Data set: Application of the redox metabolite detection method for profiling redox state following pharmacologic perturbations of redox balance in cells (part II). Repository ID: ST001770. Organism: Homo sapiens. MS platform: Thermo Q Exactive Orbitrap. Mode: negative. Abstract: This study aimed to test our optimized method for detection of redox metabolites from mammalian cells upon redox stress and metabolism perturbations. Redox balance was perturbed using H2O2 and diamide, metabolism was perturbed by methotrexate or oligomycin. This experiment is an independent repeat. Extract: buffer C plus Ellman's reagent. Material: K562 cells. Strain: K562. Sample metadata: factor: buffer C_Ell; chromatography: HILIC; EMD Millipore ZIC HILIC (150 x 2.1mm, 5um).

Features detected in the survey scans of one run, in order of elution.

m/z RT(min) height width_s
195.004 2.96 3.4e5 71
149.994 2.96 1.6e5 52
262.975 2.96 1.4e5 52
424.023 2.96 8.0e4 13
157.051 2.96 7.6e4 24
167.989 2.96 7.1e4 17
105.020 2.96 5.7e4 26
273.092 2.98 6.8e4 17
468.954 2.99 7.5e5 40
397.948 2.99 2.1e5 19
149.001 2.99 1.6e5 11
423.124 2.99 1.4e5 16
172.041 2.99 9.2e4 9
125.036 2.99 6.9e4 11
188.036 3.03 2.8e5 13
328.152 3.03 2.8e5 16
118.005 3.03 2.4e5 107
122.968 3.03 1.8e5 58
442.933 3.03 1.6e5 9
284.957 3.03 1.6e5 40
188.940 3.03 1.5e5 47
244.156 3.03 1.3e5 11
144.046 3.03 9.3e4 13
481.068 3.03 7.9e4 9
167.005 3.03 7.4e4 19
142.051 3.03 6.5e4 22
249.150 3.03 6.4e4 9
275.104 3.03 6.3e4 9
509.648 3.03 5.6e4 9
122.033 3.07 1.5e5 13
165.078 3.07 1.4e5 11
186.114 3.07 1.2e5 19
200.166 3.07 9.2e4 13
139.023 3.07 8.0e4 37
306.156 3.07 7.9e4 10
245.093 3.07 7.5e4 11
517.980 3.07 6.8e4 10
275.980 3.07 6.8e4 14
255.051 3.07 5.8e4 11
111.020 3.07 5.8e4 9
366.971 3.09 5.2e5 13
342.097 3.10 7.0e5 29
415.008 3.10 1.9e5 15
161.046 3.10 9.1e4 19
179.003 3.10 9.0e4 13
165.993 3.14 1.4e5 63
365.082 3.14 8.5e4 14
353.079 3.14 8.4e4 17
598.213 3.14 7.3e4 11
151.001 3.14 5.9e4 13
207.139 3.14 5.7e4 19
117.056 3.17 6.4e5 26
415.024 3.17 2.0e5 15
378.989 3.17 1.7e5 15
198.990 3.17 1.3e5 17
379.144 3.17 1.3e5 15
107.934 3.17 8.8e4 9
94.993 3.17 8.7e4 73
223.980 3.17 8.5e4 24
199.982 3.17 8.2e4 13
533.992 3.17 7.6e4 8
320.101 3.17 6.9e4 7
98.025 3.17 6.6e4 15
176.021 3.21 1.1e6 15
375.032 3.21 7.6e5 16
322.908 3.21 7.0e5 54
729.092 3.21 2.5e5 9
178.984 3.21 2.5e5 22
599.021 3.21 2.1e5 11
288.109 3.21 2.0e5 19
130.931 3.21 1.4e5 15
105.936 3.21 1.3e5 19
143.916 3.21 1.1e5 22
320.881 3.21 7.4e4 11
222.971 3.21 6.7e4 9
350.976 3.21 6.5e4 4
88.264 3.21 5.8e4 11
176.039 3.25 8.6e5 17
223.986 3.25 7.6e5 60
175.025 3.25 3.0e5 90
127.030 3.25 2.8e5 11
189.068 3.25 2.2e5 22
686.208 3.25 2.2e5 40
290.979 3.25 2.1e5 16
462.900 3.25 1.7e5 12
458.876 3.25 1.1e5 13
123.902 3.25 1.1e5 17
213.186 3.25 1.0e5 24
639.198 3.25 9.9e4 31
414.920 3.25 8.4e4 19
132.930 3.25 6.9e4 13
185.082 3.25 6.7e4 11
621.005 3.25 6.7e4 13
228.932 3.25 6.7e4 8
393.990 3.25 5.9e4 17
110.991 3.28 9.0e5 11
123.009 3.28 2.2e5 13
363.109 3.28 1.6e5 23
133.058 3.28 1.2e5 17
187.098 3.28 8.2e4 54
130.016 3.28 7.7e4 17
440.945 3.28 6.8e4 11
470.949 3.28 5.8e4 6
152.971 3.32 8.1e5 36
151.964 3.32 5.6e5 34
128.035 3.32 3.8e5 34
216.933 3.32 3.2e5 26
480.892 3.32 2.2e5 16
144.067 3.32 2.1e5 17
179.056 3.32 1.8e5 17
232.119 3.32 1.3e5 9
383.966 3.32 1.1e5 22
75.009 3.32 9.9e4 73
167.058 3.32 9.8e4 54
249.150 3.32 9.1e4 9
168.050 3.32 7.9e4 63
228.205 3.32 7.6e4 18
301.996 3.32 7.4e4 13
309.118 3.32 7.4e4 11
404.166 3.32 7.2e4 19
122.025 3.32 7.0e4 78
103.999 3.32 6.7e4 22
298.157 3.32 5.8e4 6
387.957 3.32 5.7e4 6
396.999 3.34 3.5e5 27
575.093 3.34 1.3e5 11
687.206 3.34 6.7e4 32
448.966 3.35 5.8e5 29
260.923 3.35 5.5e5 27
685.205 3.35 5.1e5 39
167.989 3.35 3.7e5 19
179.001 3.35 2.4e5 11
267.124 3.35 2.2e5 26
178.985 3.35 2.2e5 9
270.008 3.35 2.0e5 15
493.997 3.35 1.6e5 6
242.013 3.35 1.3e5 12
151.993 3.35 1.2e5 56
509.146 3.35 6.3e4 6
257.031 3.35 6.2e4 13
277.119 3.35 5.8e4 9
392.987 3.37 3.8e5 17
309.108 3.37 1.7e5 18
400.949 3.39 2.8e5 23
204.981 3.39 2.8e5 11
267.091 3.39 2.2e5 20
177.997 3.39 1.4e5 17
490.883 3.39 1.2e5 34
192.030 3.39 9.9e4 9
371.067 3.39 8.2e4 6
694.895 3.39 7.3e4 11
277.145 3.39 6.0e4 4
398.953 3.43 8.2e5 17
150.986 3.43 4.8e5 17
89.024 3.43 3.5e5 77
168.013 3.43 1.9e5 13
133.042 3.43 1.4e5 17
558.836 3.43 1.4e5 14
96.970 3.43 1.3e5 86
147.030 3.43 1.3e5 6
368.975 3.43 1.3e5 13
373.085 3.43 1.2e5 14
256.092 3.43 1.0e5 6
408.982 3.43 9.1e4 11
236.125 3.43 8.5e4 4
235.134 3.43 6.2e4 9
351.103 3.46 9.1e5 30
136.994 3.46 6.1e5 88
320.973 3.46 3.9e5 17
185.969 3.46 3.3e5 9
552.936 3.46 3.1e5 9
342.599 3.46 3.0e5 10
117.019 3.46 1.9e5 95
488.912 3.46 1.6e5 11
427.171 3.46 1.3e5 6
309.958 3.46 1.1e5 13
592.755 3.46 9.4e4 6
334.095 3.46 8.8e4 6
307.961 3.48 2.4e5 19
308.116 3.50 5.8e5 30
135.971 3.50 3.2e5 36
186.965 3.50 2.2e5 9
169.014 3.50 2.1e5 9
105.046 3.50 1.7e5 28
459.327 3.50 1.4e5 69
281.089 3.50 1.3e5 11
307.953 3.50 9.5e4 4
255.089 3.53 5.1e5 19
229.135 3.53 4.6e5 29
145.051 3.53 4.1e5 13
152.983 3.53 3.8e5 11
321.966 3.53 3.0e5 13
96.999 3.53 1.8e5 17
279.233 3.53 1.8e5 24
155.000 3.53 1.4e5 11
399.956 3.53 1.3e5 19
375.940 3.53 1.1e5 11
412.956 3.57 9.6e5 16
152.994 3.57 4.8e5 9
427.970 3.57 2.4e5 17
308.960 3.57 2.4e5 8
98.991 3.57 2.1e5 9
427.029 3.57 2.0e5 6
464.894 3.57 1.3e5 6
638.028 3.57 1.3e5 13
258.977 3.57 1.2e5 6
448.919 3.60 1.0e6 23
150.056 3.60 7.1e5 13
877.872 3.60 5.6e5 19
404.930 3.60 4.0e5 21
898.851 3.60 3.3e5 17
284.268 3.60 2.0e5 6
322.981 3.60 1.8e5 16
93.035 3.60 1.7e5 13
450.916 3.60 1.5e5 9
593.257 3.60 1.5e5 11
153.007 3.64 6.4e5 26
528.858 3.64 3.4e5 20
268.046 3.64 3.4e5 10
83.991 3.64 3.1e5 19
426.994 3.64 2.5e5 12
527.864 3.66 3.8e5 23
127.972 3.67 1.1e6 21
91.022 3.67 9.9e5 58
139.964 3.67 7.9e5 23
188.953 3.67 5.0e5 13
878.868 3.67 4.1e5 17
293.953 3.67 3.5e5 13
231.955 3.67 2.7e5 9
256.236 3.67 2.7e5 9
229.130 3.67 2.6e5 28
524.868 3.67 2.0e5 6
427.901 3.67 2.0e5 13
340.954 3.69 1.1e6 22
177.023 3.71 8.2e5 17
155.963 3.71 7.2e5 23
106.736 3.71 5.9e5 19
109.983 3.71 5.2e5 19
95.014 3.71 5.1e5 26
426.890 3.71 4.6e5 17
109.987 3.71 4.2e5 17
335.947 3.71 4.0e5 18
111.986 3.71 3.5e5 15
144.959 3.71 3.1e5 11
82.984 3.71 2.6e5 15
427.167 3.71 2.0e5 10
113.960 3.75 8.3e5 17
152.983 3.75 8.2e5 21
141.955 3.75 6.7e5 17
92.014 3.75 6.3e5 23
155.988 3.75 5.0e5 13
200.956 3.75 3.7e5 21
366.971 3.75 3.6e5 11
80.965 3.75 2.9e5 105
229.950 3.75 2.8e5 17
262.962 3.75 2.4e5 6
341.957 3.75 2.0e5 6
263.955 3.75 2.0e5 15
291.098 3.75 1.4e5 6
155.976 3.78 8.1e5 30
291.949 3.78 4.6e5 26
166.051 3.78 4.5e5 13
302.967 3.82 6.4e5 21
372.957 3.85 3.6e5 10
138.968 3.89 9.1e5 30
154.994 3.89 5.9e5 19
395.941 3.91 5.1e5 10
153.989 3.92 1.0e6 25
257.869 3.92 1.0e6 11
257.936 3.92 6.6e5 8
353.975 4.66 9.4e5 8
342.097 4.81 9.4e5 7
685.206 4.81 5.4e5 8
395.016 4.84 8.5e5 9
178.992 4.84 8.2e5 8
395.038 4.84 6.2e5 8
258.028 4.88 6.2e5 6
395.023 4.88 5.4e5 8
306.967 4.91 7.2e5 6
154.994 4.91 3.9e5 9
231.995 4.91 3.7e5 9
261.989 4.91 2.4e5 9
138.002 4.95 6.3e5 19
394.877 4.95 5.9e5 9
372.958 4.95 5.0e5 9
394.764 4.95 4.9e5 4
382.966 4.95 4.7e5 9
394.916 4.95 4.7e5 8
257.934 4.95 4.3e5 4
283.264 4.95 3.8e5 63
171.139 4.95 3.4e5 32
278.984 4.95 2.1e5 13
91.022 4.98 9.9e5 58
274.007 4.98 3.7e5 11
282.253 4.98 3.1e5 9
229.011 4.98 2.8e5 6
367.007 4.98 2.6e5 9
95.014 5.02 4.9e5 23
257.936 5.02 3.4e5 4
173.007 5.05 5.4e5 17
196.041 5.05 5.2e5 28
395.173 5.05 4.6e5 13
123.009 5.05 4.1e5 21
231.012 5.05 4.0e5 14
228.001 5.05 3.7e5 19
495.893 5.05 3.2e5 6
235.121 5.05 2.7e5 16
606.054 5.07 1.2e5 34
103.040 5.09 1.0e6 9
246.019 5.09 8.6e5 29
814.923 5.09 6.5e5 9
365.993 5.09 5.7e5 33
278.013 5.09 5.1e5 18
158.998 5.09 4.6e5 23
122.001 5.09 4.0e5 28
247.011 5.09 3.4e5 17
626.955 5.09 1.8e5 9
180.993 5.12 5.5e5 11
214.010 5.12 4.5e5 17
275.029 5.12 4.4e5 9
154.981 5.12 3.8e5 15
363.017 5.12 3.6e5 21
316.040 5.12 2.8e5 28
395.060 5.12 2.4e5 9
281.249 5.16 9.5e5 82
325.185 5.16 5.3e5 86
187.023 5.16 5.0e5 30
91.040 5.16 5.0e5 13
199.171 5.16 3.2e5 203
84.443 5.16 2.2e5 17
594.980 5.16 2.1e5 21
297.154 5.16 1.8e5 6
328.045 5.16 1.8e5 15
264.161 5.16 1.3e5 11
103.040 5.20 7.6e5 11
84.333 5.20 5.3e5 30
84.331 5.20 4.2e5 32
233.016 5.20 1.5e5 5
244.008 5.20 1.3e5 6
220.008 5.20 1.3e5 9
261.010 5.20 1.1e5 11
230.019 5.23 3.6e5 20
495.893 5.23 3.2e5 11
320.007 5.23 3.1e5 9
290.013 5.23 2.7e5 18
81.046 5.27 5.8e5 53
362.970 5.27 4.4e5 15
274.998 5.27 3.6e5 13
326.189 5.27 1.8e5 4
395.031 5.27 1.3e5 5
272.999 5.27 1.2e5 4
278.021 5.27 6.9e4 4
780.953 5.30 8.9e5 34
275.029 5.30 2.9e5 4
101.061 5.30 2.6e5 192
229.959 5.30 1.8e5 6
382.966 5.30 1.4e5 11
245.982 5.30 1.3e5 9
80.890 5.30 1.2e5 9
277.944 5.30 1.0e5 4
225.034 5.30 9.1e4 13
363.012 5.32 1.6e5 15
555.022 5.34 4.6e5 28
80.780 5.34 3.0e5 21
169.098 5.34 2.2e5 9
80.779 5.34 2.1e5 28
820.576 5.34 2.1e5 11
284.268 5.34 1.3e5 9
561.991 5.34 1.0e5 6
299.035 5.34 8.4e4 13
395.941 5.36 7.0e4 19
586.994 5.37 4.9e5 32
462.919 5.37 4.9e5 26
625.952 5.37 3.5e5 16
748.981 5.37 2.0e5 17
395.008 5.37 2.0e5 6
118.005 5.37 1.9e5 15
263.023 5.37 1.9e5 13
258.000 5.37 1.7e5 6
229.978 5.37 1.5e5 6
230.982 5.37 1.4e5 9
239.140 5.37 1.3e5 11
428.933 5.37 1.0e5 6
347.043 5.37 9.1e4 4
223.028 5.37 9.0e4 6
385.979 5.39 1.6e5 15
394.916 5.39 7.0e4 9
147.030 5.41 6.1e5 13
130.083 5.41 5.4e5 9
131.085 5.41 4.1e5 13
802.934 5.41 3.9e5 28
593.978 5.41 3.1e5 19
253.218 5.41 1.8e5 26
336.020 5.41 1.8e5 9
256.237 5.41 1.8e5 15
277.944 5.41 1.3e5 6
235.171 5.41 1.3e5 11
574.082 5.41 7.5e4 19
264.160 5.44 1.2e5 6
311.995 5.44 1.1e5 6
